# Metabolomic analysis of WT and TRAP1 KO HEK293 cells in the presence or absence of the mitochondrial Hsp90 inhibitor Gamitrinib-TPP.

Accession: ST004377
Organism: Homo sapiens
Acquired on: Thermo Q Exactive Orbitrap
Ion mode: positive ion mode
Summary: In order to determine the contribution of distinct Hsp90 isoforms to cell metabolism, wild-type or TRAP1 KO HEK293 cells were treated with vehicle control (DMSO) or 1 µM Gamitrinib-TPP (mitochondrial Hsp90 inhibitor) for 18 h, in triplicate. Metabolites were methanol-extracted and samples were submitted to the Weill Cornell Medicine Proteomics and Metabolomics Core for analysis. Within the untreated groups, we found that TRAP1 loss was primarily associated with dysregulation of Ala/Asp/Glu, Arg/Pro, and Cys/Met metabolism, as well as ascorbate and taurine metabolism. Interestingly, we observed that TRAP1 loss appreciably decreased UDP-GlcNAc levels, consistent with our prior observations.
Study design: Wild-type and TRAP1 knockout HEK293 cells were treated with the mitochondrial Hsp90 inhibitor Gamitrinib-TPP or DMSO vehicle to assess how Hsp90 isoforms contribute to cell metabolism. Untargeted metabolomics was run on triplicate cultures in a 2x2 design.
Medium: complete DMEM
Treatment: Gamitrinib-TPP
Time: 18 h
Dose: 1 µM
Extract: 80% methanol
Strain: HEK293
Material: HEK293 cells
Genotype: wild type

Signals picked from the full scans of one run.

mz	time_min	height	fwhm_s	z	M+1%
261.077	11.90	2.3e4	17	-	-
159.065	11.90	2.3e4	40	-	-
161.092	11.90	1.9e4	36	-	-
121.086	11.90	1.9e4	9	-	-
115.050	11.90	1.7e4	37	-	-
275.171	11.92	3.9e4	15	-	-
406.985	11.92	3.6e4	21	-	-
242.063	11.92	3.6e4	12	-	-
790.102	11.92	2.9e4	11	-	-
333.028	11.92	2.8e4	5	-	-
328.125	11.92	2.6e4	12	-	-
109.076	11.92	1.8e4	31	-	-
88.039	11.94	1.3e5	13	-	-
350.093	11.94	3.7e4	19	-	-
215.018	11.94	3.6e4	10	-	-
385.003	11.94	3.1e4	21	-	-
212.022	11.94	3.1e4	5	-	-
413.083	11.94	3.1e4	12	-	-
100.039	11.94	2.9e4	48	-	-
515.162	11.94	2.9e4	12	-	-
769.124	11.94	2.6e4	11	-	-
328.012	11.94	2.0e4	19	-	-
199.044	11.96	2.8e5	14	-	-
331.147	11.96	2.4e5	17	1	14
233.077	11.96	1.9e5	12	-	-
291.155	11.96	1.1e5	18	-	-
271.033	11.96	7.4e4	11	-	-
177.062	11.96	6.7e4	14	-	-
310.097	11.96	5.2e4	14	-	-
199.991	11.96	4.0e4	12	-	-
156.964	11.96	4.0e4	14	-	-
347.121	11.96	3.9e4	14	-	-
297.035	11.96	3.9e4	14	-	-
336.077	11.96	3.0e4	12	-	-
279.155	11.96	2.9e4	16	-	-
147.169	11.96	2.8e4	26	-	-
156.027	11.96	2.5e4	6	-	-
308.072	11.96	2.4e4	7	-	-
266.115	11.96	2.2e4	26	-	-
134.039	11.96	2.0e4	7	-	-
133.086	11.96	1.9e4	32	-	-
249.108	11.98	1.8e5	12	1	16
219.098	11.98	1.6e5	14	-	-
391.101	11.98	6.6e4	12	-	-
271.090	11.98	6.0e4	11	-	-
395.119	11.98	4.3e4	14	-	-
124.076	11.98	3.5e4	430	-	-
120.056	11.98	3.4e4	87	-	-
154.086	11.98	2.7e4	36	-	-
264.090	11.98	2.1e4	11	-	-
154.123	11.98	2.1e4	25	-	-
307.051	11.98	1.7e4	9	-	-
190.071	12.00	2.4e5	14	-	-
275.053	12.00	1.4e5	14	-	-
218.125	12.00	3.5e4	16	-	-
72.081	12.00	3.3e4	176	-	-
319.016	12.00	3.1e4	14	-	-
112.087	12.00	2.4e4	30	-	-
168.066	12.00	2.4e4	25	-	-
242.284	12.00	2.2e4	36	-	-
317.132	12.00	2.1e4	12	-	-
133.097	12.00	2.1e4	19	-	-
253.079	12.00	1.9e4	5	-	-
285.069	12.02	2.6e5	12	1	11
250.051	12.02	1.7e5	23	-	-
234.035	12.02	1.1e5	12	-	-
310.132	12.02	7.0e4	13	-	-
241.079	12.02	5.4e4	17	-	-
301.043	12.02	4.8e4	11	-	-
193.144	12.02	2.3e4	136	-	-
452.134	12.02	2.2e4	11	-	-
264.013	12.02	1.6e4	13	-	-
348.069	12.04	1.7e5	14	1	12
263.087	12.04	1.4e5	12	-	-
164.055	12.04	1.4e5	14	-	-
274.092	12.04	6.3e4	12	-	-
147.113	12.04	5.1e4	22	-	-
403.014	12.04	2.5e4	15	-	-
149.081	12.04	2.4e4	31	-	-
212.045	12.04	2.1e4	7	-	-
156.071	12.04	1.8e4	20	-	-
115.075	12.04	1.6e4	16	-	-
383.116	12.07	1.2e5	11	-	-
204.087	12.07	1.1e5	15	-	-
175.119	12.07	8.7e4	9	-	-
514.109	12.07	6.7e4	15	-	-
219.027	12.07	6.0e4	15	-	-
80.948	12.07	6.0e4	18	-	-
185.032	12.07	4.5e4	25	-	-
79.990	12.07	3.9e4	21	-	-
290.085	12.07	3.5e4	21	-	-
304.088	12.07	2.7e4	12	-	-
129.139	12.07	2.5e4	25	-	-
209.069	12.07	2.5e4	18	-	-
172.153	12.07	2.1e4	32	-	-
191.074	12.07	2.0e4	7	-	-
122.081	12.07	2.0e4	20	-	-
536.090	12.07	2.0e4	15	-	-
178.071	12.07	2.0e4	13	-	-
274.274	12.07	1.9e4	32	-	-
414.086	12.07	1.8e4	5	-	-
354.077	12.09	1.2e5	14	-	-
193.095	12.09	8.2e4	19	-	-
393.297	12.09	8.0e4	26	1	27
281.030	12.09	4.6e4	16	-	-
324.045	12.09	4.1e4	16	-	-
75.055	12.09	3.4e4	85	-	-
178.059	12.09	3.1e4	27	-	-
198.097	12.09	2.1e4	11	-	-
190.119	12.09	1.8e4	13	-	-
216.161	12.09	1.8e4	10	-	-
186.112	12.09	1.7e4	24	-	-
225.135	12.09	1.6e4	19	-	-
263.061	12.11	1.4e5	18	1	15
351.187	12.11	3.1e4	14	-	-
285.043	12.11	2.8e4	18	-	-
294.091	12.11	2.4e4	25	-	-
252.144	12.11	2.3e4	132	-	-
146.093	12.11	2.1e4	37	-	-
148.097	12.11	2.0e4	235	-	-
424.996	12.11	1.9e4	10	-	-
220.926	12.11	1.6e4	10	-	-
320.065	12.13	4.1e4	19	-	-
142.948	12.13	3.8e4	24	-	-
302.064	12.13	2.9e4	19	-	-
146.019	12.13	2.8e4	29	-	-
319.161	12.13	2.3e4	13	-	-
266.173	12.13	2.0e4	11	-	-
125.082	12.13	1.8e4	417	-	-
128.954	12.15	2.0e5	16	-	-
322.910	12.15	3.7e4	16	-	-
144.928	12.15	3.7e4	18	-	-
206.028	12.15	3.2e4	23	-	-
222.005	12.15	3.1e4	25	-	-
284.086	12.15	2.4e4	13	-	-
452.881	12.15	1.7e4	11	-	-
260.053	12.17	9.1e4	13	-	-
204.134	12.17	5.3e4	19	-	-
238.967	12.17	4.1e4	13	-	-
304.175	12.17	2.1e4	30	-	-
233.144	12.17	1.9e4	16	-	-
290.146	12.19	8.7e4	15	-	-
104.992	12.19	7.2e4	28	-	-
232.959	12.19	4.1e4	11	-	-
298.977	12.19	3.7e4	11	-	-
282.035	12.19	3.1e4	11	-	-
176.067	12.19	2.9e4	11	-	-
250.998	12.19	2.5e4	10	-	-
82.945	12.19	2.4e4	13	-	-
164.930	12.19	2.2e4	18	-	-
191.040	12.19	2.2e4	13	-	-
193.002	12.19	2.1e4	25	-	-
257.074	12.19	1.6e4	8	-	-
216.985	12.21	2.5e5	10	-	-
195.003	12.21	1.6e5	11	-	-
272.980	12.21	5.6e4	11	-	-
299.121	12.21	3.3e4	10	-	-
320.958	12.21	3.2e4	9	-	-
388.998	12.21	2.6e4	8	-	-
376.954	12.21	2.0e4	8	-	-
314.075	12.21	1.9e4	9	-	-
136.022	12.21	1.7e4	9	-	-
232.140	12.24	2.2e5	19	-	-
277.139	12.24	2.0e5	15	1	11
298.101	12.24	9.3e4	13	-	-
190.047	12.24	5.0e4	13	-	-
294.962	12.24	4.6e4	10	-	-
227.064	12.24	4.3e4	8	-	-
231.041	12.24	4.2e4	10	-	-
247.004	12.24	2.2e4	18	-	-
258.011	12.24	1.9e4	10	-	-
289.079	12.26	5.9e4	14	-	-
214.011	12.26	5.6e4	10	-	-
235.993	12.26	5.5e4	10	-	-
302.080	12.26	4.8e4	15	-	-
392.032	12.26	4.1e4	8	-	-
98.984	12.26	2.5e4	15	-	-
261.051	12.26	2.1e4	8	-	-
304.161	12.28	1.1e5	14	-	-
239.069	12.28	1.1e5	15	-	-
255.064	12.28	8.3e4	14	-	-
247.140	12.28	2.6e4	11	-	-
289.020	12.28	2.5e4	5	-	-
121.086	12.28	2.1e4	24	-	-
219.134	12.28	2.0e4	6	-	-
261.030	12.30	2.2e5	8	-	-
267.038	12.30	1.1e5	8	-	-
428.021	12.30	5.0e4	7	-	-
267.097	12.30	4.1e4	14	-	-
560.079	12.30	3.2e4	10	-	-
259.092	12.30	2.3e4	16	-	-
127.112	12.30	2.0e4	411	-	-
171.101	12.30	1.8e4	28	-	-
173.165	12.30	1.6e4	11	-	-
209.059	12.32	2.4e5	14	1	7
406.038	12.32	1.1e5	7	-	-
312.002	12.32	1.1e5	10	-	-
187.071	12.32	1.0e5	12	-	-
142.026	12.32	7.1e4	34	-	-
431.055	12.32	6.6e4	7	-	-
262.140	12.32	5.4e4	15	-	-
140.011	12.32	3.5e4	14	-	-
152.022	12.32	2.6e4	15	-	-
456.092	12.34	1.4e5	13	1	16
136.048	12.34	1.1e5	22	-	-
176.055	12.34	9.8e4	15	-	-
409.073	12.34	7.8e4	9	-	-
261.120	12.34	7.5e4	31	-	-
280.102	12.34	7.2e4	19	-	-
505.027	12.34	6.7e4	17	-	-
191.066	12.34	6.3e4	19	-	-
384.057	12.34	5.2e4	9	-	-
478.074	12.34	4.3e4	10	-	-
227.060	12.34	3.6e4	52	-	-
216.160	12.34	2.3e4	18	-	-
150.058	12.34	1.9e4	15	-	-
206.085	12.34	1.8e4	7	-	-
164.071	12.34	1.7e4	15	-	-
200.128	12.34	1.7e4	14	-	-
250.092	12.36	3.4e4	15	-	-
178.123	12.36	3.3e4	37	-	-
158.045	12.36	3.1e4	9	-	-
227.125	12.36	2.8e4	6	-	-
182.081	12.36	2.8e4	64	-	-
617.074	12.36	2.8e4	9	-	-
228.098	12.36	2.5e4	9	-	-
217.018	12.36	2.3e4	11	-	-
730.161	12.36	1.7e4	10	-	-
249.999	12.38	1.6e5	20	-	-
180.087	12.38	1.4e5	54	-	-
508.100	12.38	8.1e4	13	-	-
276.155	12.38	7.3e4	20	-	-
136.112	12.38	6.9e4	483	-	-
275.051	12.38	6.5e4	16	-	-
465.110	12.38	6.1e4	12	-	-
315.058	12.38	5.6e4	16	-	-
79.021	12.38	3.9e4	441	-	-
184.082	12.38	3.5e4	11	-	-
716.063	12.38	3.2e4	15	-	-
184.066	12.38	2.9e4	7	-	-
277.096	12.38	2.7e4	9	-	-
682.182	12.38	2.5e4	9	-	-
186.185	12.38	2.2e4	37	-	-
213.113	12.38	2.0e4	9	-	-
184.133	12.38	1.8e4	15	-	-
519.126	12.40	1.4e5	15	-	-
224.073	12.40	7.2e4	16	-	-
678.079	12.40	6.8e4	15	-	-
703.161	12.40	6.3e4	12	-	-
170.058	12.40	6.0e4	15	-	-
461.035	12.40	5.8e4	15	-	-
199.181	12.40	5.3e4	29	-	-
667.128	12.40	5.1e4	10	-	-
184.065	12.40	4.1e4	15	-	-
124.024	12.40	3.4e4	59	-	-
914.196	12.40	3.4e4	7	-	-
889.112	12.40	3.4e4	10	-	-
878.163	12.40	3.3e4	7	-	-
869.094	12.40	3.3e4	10	-	-
152.082	12.40	3.3e4	41	-	-
892.214	12.40	2.8e4	5	-	-
275.039	12.40	2.3e4	12	-	-
164.143	12.40	2.1e4	25	-	-
645.146	12.42	2.0e5	10	1	16
867.132	12.42	1.8e5	10	1	23
257.042	12.42	1.0e5	16	-	-
452.133	12.42	8.2e4	11	-	-
127.087	12.42	6.1e4	46	-	-
676.071	12.42	5.8e4	13	-	-
320.021	12.42	4.0e4	18	-	-
175.054	12.42	3.7e4	17	-	-
167.045	12.42	2.8e4	12	-	-
304.175	12.42	2.6e4	43	-	-
353.062	12.42	2.4e4	11	-	-
225.134	12.42	2.1e4	16	-	-
845.150	12.44	2.9e5	10	1	19
194.032	12.44	1.8e5	12	-	-
325.102	12.44	1.5e5	12	-	-
395.109	12.44	1.3e5	11	-	-
343.112	12.44	1.2e5	10	-	-
325.043	12.44	1.2e5	17	-	-
681.179	12.44	9.7e4	12	-	-
340.028	12.44	7.2e4	18	-	-
122.995	12.44	6.8e4	15	-	-
94.065	12.44	5.8e4	439	-	-
123.979	12.44	5.8e4	13	-	-
237.196	12.44	4.6e4	436	-	-
316.065	12.44	4.1e4	17	-	-
650.621	12.44	3.9e4	9	-	-
645.104	12.44	3.4e4	7	-	-
231.988	12.44	3.1e4	17	-	-
756.138	12.44	2.9e4	6	-	-
76.076	12.44	2.9e4	74	-	-
123.100	12.44	2.4e4	118	-	-
195.017	12.46	2.6e5	13	-	-
415.149	12.46	5.5e4	15	-	-
856.181	12.46	5.3e4	10	-	-
750.622	12.46	5.2e4	7	-	-
165.006	12.46	4.1e4	15	-	-
217.129	12.46	4.1e4	12	-	-
239.031	12.46	4.0e4	12	-	-
133.074	12.46	3.7e4	13	-	-
405.068	12.46	3.1e4	10	-	-
322.107	12.46	3.0e4	15	-	-
174.087	12.46	3.0e4	29	-	-
70.456	12.46	2.8e4	6	-	-
172.153	12.46	2.7e4	43	-	-
610.184	12.46	2.7e4	107	-	-
548.207	12.46	2.6e4	9	-	-
84.291	12.46	2.4e4	12	-	-
224.128	12.46	2.4e4	49	-	-
450.127	12.46	2.4e4	10	-	-
483.045	12.48	1.1e5	16	-	-
324.129	12.48	8.9e4	15	-	-
394.193	12.48	8.7e4	12	-	-
194.085	12.48	8.6e4	16	-	-
520.201	12.48	7.4e4	9	-	-
296.097	12.48	7.1e4	22	-	-
311.171	12.48	6.5e4	11	-	-
178.053	12.48	6.2e4	18	-	-
657.100	12.48	5.8e4	13	-	-
173.140	12.48	4.7e4	10	-	-
228.196	12.48	4.4e4	182	-	-
447.172	12.48	4.1e4	12	-	-
131.082	12.48	4.0e4	433	-	-
284.079	12.48	3.9e4	27	-	-
367.997	12.48	2.8e4	6	-	-
672.068	12.48	2.8e4	7	-	-
278.087	12.48	2.7e4	22	-	-
153.102	12.48	2.7e4	96	-	-
235.022	12.48	2.4e4	10	-	-
536.078	12.48	2.3e4	9	-	-
639.072	12.50	1.8e5	11	1	24
850.108	12.50	5.9e4	11	-	-
491.032	12.50	5.1e4	10	-	-
140.107	12.50	4.8e4	391	-	-
293.182	12.50	4.5e4	16	-	-
159.113	12.50	3.9e4	434	-	-
186.034	12.50	3.9e4	58	-	-
416.117	12.50	3.8e4	6	-	-
180.102	12.50	3.2e4	256	-	-
141.066	12.50	3.2e4	434	-	-
343.164	12.50	2.8e4	9	-	-
202.123	12.50	2.6e4	201	-	-
134.081	12.50	2.5e4	14	-	-
447.065	12.50	2.3e4	11	-	-
157.134	12.50	2.2e4	396	-	-
467.043	12.52	1.0e5	18	-	-
249.054	12.52	6.1e4	15	-	-
520.253	12.52	4.5e4	10	-	-
441.145	12.52	4.4e4	13	-	-
253.970	12.52	3.8e4	22	-	-
157.097	12.52	3.6e4	17	-	-
188.128	12.52	3.1e4	432	-	-
166.054	12.52	3.0e4	55	-	-
111.092	12.52	3.0e4	434	-	-
244.093	12.52	2.4e4	11	-	-
177.075	12.52	2.3e4	6	-	-
332.043	12.52	2.2e4	13	-	-
204.123	12.52	2.1e4	113	-	-
226.180	12.52	2.1e4	127	-	-
245.113	12.52	1.7e4	7	-	-
262.103	12.54	2.9e5	17	1	11
819.124	12.54	2.3e5	10	1	22
235.092	12.54	1.2e5	12	-	-
615.154	12.54	1.2e5	12	1	28
282.118	12.54	7.3e4	31	-	-
661.054	12.54	6.8e4	11	-	-
510.027	12.54	5.0e4	14	-	-
273.144	12.54	4.9e4	10	-	-
616.045	12.54	3.8e4	11	-	-
126.077	12.54	3.3e4	166	-	-
189.123	12.54	3.2e4	14	-	-
872.090	12.54	2.9e4	10	-	-
308.072	12.54	2.1e4	19	-	-
489.025	12.54	1.8e4	6	-	-
237.996	12.56	2.1e5	22	-	-
422.036	12.56	1.4e5	14	-	-
841.106	12.56	1.1e5	10	1	25
335.073	12.56	1.0e5	14	-	-
405.009	12.56	8.4e4	12	-	-
256.007	12.56	7.8e4	23	-	-
471.219	12.56	5.2e4	9	-	-
596.163	12.56	5.0e4	10	-	-
208.075	12.56	4.1e4	63	-	-
830.155	12.56	3.9e4	10	-	-
172.097	12.56	3.1e4	32	-	-
127.061	12.56	2.6e4	224	-	-
102.066	12.56	1.7e4	387	-	-
149.117	12.56	1.7e4	17	-	-
87.055	12.56	1.7e4	6	-	-
277.989	12.56	1.7e4	5	-	-
863.088	12.58	4.7e4	7	-	-
331.147	12.58	4.0e4	13	-	-
472.001	12.58	3.8e4	8	-	-
147.113	12.58	2.8e4	15	-	-
407.109	12.61	1.5e5	13	1	16
350.228	12.61	7.2e4	14	-	-
128.954	12.61	6.4e4	6	-	-
112.087	12.61	1.7e4	9	-	-
